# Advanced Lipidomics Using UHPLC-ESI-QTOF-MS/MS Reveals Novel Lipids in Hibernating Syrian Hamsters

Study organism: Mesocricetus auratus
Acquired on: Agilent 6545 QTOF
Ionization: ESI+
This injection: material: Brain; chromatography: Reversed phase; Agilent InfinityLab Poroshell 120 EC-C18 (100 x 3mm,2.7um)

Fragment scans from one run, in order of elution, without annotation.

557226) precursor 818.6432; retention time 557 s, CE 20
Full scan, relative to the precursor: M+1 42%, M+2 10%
m/z 760.585;999 184.073;454 761.588;134.

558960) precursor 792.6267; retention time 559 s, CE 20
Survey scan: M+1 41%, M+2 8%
m/z 734.570;999 184.073;339 735.576;93.

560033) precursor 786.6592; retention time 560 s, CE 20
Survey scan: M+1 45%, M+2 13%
m/z 59.061;999 710.591;118 786.654;84 548.534;59.

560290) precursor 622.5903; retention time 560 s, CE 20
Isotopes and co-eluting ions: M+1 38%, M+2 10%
m/z 59.061;999.

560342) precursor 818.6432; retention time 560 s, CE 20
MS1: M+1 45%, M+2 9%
m/z 760.586;999 184.073;282 761.588;62.

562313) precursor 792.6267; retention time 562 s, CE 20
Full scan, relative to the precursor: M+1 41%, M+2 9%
m/z 734.570;999 184.072;419 735.571;151.

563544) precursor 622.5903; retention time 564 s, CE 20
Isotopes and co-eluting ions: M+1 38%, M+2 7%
m/z 59.061;999.

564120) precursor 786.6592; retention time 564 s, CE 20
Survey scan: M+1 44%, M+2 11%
m/z 59.061;999 710.593;151 786.661;60 548.543;48.

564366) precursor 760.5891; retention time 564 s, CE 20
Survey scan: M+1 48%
m/z 184.075;999 760.590;861.

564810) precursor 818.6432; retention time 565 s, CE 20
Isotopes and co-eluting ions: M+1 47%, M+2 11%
m/z 760.590;999 184.074;343 761.591;92.

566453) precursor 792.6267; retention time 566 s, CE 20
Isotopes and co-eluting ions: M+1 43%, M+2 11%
m/z 734.570;999 184.074;299 607.561;133 735.575;109 606.549;42.

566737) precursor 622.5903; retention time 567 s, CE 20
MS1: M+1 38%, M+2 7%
m/z 59.061;999.
